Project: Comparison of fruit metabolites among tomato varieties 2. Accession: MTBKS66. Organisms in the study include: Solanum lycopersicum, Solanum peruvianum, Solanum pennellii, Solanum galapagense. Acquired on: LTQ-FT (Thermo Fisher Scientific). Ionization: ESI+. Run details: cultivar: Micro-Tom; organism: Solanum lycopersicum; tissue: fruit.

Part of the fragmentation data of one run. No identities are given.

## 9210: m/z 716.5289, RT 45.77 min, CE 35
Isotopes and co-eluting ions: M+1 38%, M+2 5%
[575.4075 999]

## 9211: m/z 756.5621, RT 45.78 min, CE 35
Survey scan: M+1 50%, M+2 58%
[500.3386 999];[496.3685 699];[734.2262 416];[478.3790 300];[494.4683 171];[575.7850 166];[505.5357 160];[606.6770 157];[473.3835 155];[724.4338 139];[573.3463 124];[594.6902 121];[614.3520 118];[725.2456 115];[735.0928 102];[301.1132 89];[592.0930 68];[577.3643 67];[696.6465 63];[615.3118 62];[337.2763 62];[599.2732 56];[499.3601 56];[441.3697 51];[522.4536 49];[713.2051 49];[710.8648 48];[472.2040 46]

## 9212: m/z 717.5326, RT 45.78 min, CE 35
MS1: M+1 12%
[576.4833 999];[575.6548 209]

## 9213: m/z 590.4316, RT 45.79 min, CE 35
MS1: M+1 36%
[573.1961 999];[291.2075 71]

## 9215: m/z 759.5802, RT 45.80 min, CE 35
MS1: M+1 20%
[502.3845 999];[503.4696 934];[478.3685 852];[497.3815 657];[479.5700 655];[576.3344 626];[496.3392 608];[319.6831 493];[741.5646 456];[546.2149 421];[574.3079 401];[700.6899 271];[661.0615 256];[670.4979 201];[520.2101 184];[405.1500 182];[521.3842 140];[728.4030 135];[501.4160 73];[235.2113 66]

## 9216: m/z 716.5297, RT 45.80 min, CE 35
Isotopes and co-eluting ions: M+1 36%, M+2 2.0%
[575.4127 999]

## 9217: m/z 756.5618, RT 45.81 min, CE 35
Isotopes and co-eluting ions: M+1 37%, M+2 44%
[496.3380 999];[500.3702 965];[478.3575 430];[734.7535 362];[615.5921 305];[575.6477 128];[638.4841 117];[640.6600 111];[601.9039 110];[613.6151 110];[660.5847 108];[659.8282 86];[693.8928 79];[476.3690 78];[655.3073 73];[629.1642 72];[696.4180 72];[503.1482 70];[738.8049 69];[289.2042 67];[518.3057 61];[711.6421 61];[454.7907 55];[614.5414 51];[738.1003 50];[593.9883 46];[573.7068 46];[658.3808 46]

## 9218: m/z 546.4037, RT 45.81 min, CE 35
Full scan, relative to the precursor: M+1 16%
[529.1940 999];[403.1425 51]

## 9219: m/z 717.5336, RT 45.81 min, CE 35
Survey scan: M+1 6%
[576.5579 999];[575.6671 269]

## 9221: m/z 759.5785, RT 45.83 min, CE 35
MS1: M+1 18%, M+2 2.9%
[496.2839 999];[503.3698 427];[502.4150 335];[576.5645 322];[479.3699 262];[478.3607 251];[740.4797 241];[435.4351 168];[701.4872 161];[600.3824 160];[741.8470 144];[660.4210 134];[723.8069 116];[643.3999 107];[417.3491 81];[352.2557 80];[574.2265 77];[619.1568 77];[315.2032 73];[498.6506 70]

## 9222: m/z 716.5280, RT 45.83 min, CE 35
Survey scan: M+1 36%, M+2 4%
[575.4385 999]

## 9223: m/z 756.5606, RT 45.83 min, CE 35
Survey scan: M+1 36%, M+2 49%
[500.3593 999];[496.2946 966];[615.5399 508];[478.3679 413];[575.4941 332];[738.9216 285];[627.9255 276];[658.3932 215];[594.7884 202];[518.5454 195];[606.9779 163];[503.4271 152];[278.0101 120];[631.7421 111];[712.3966 103];[502.4083 80];[501.4919 78];[300.3178 77];[497.4299 74];[692.6147 73];[488.2335 66];[614.3977 64];[302.0982 60];[284.1914 56];[697.5308 47]
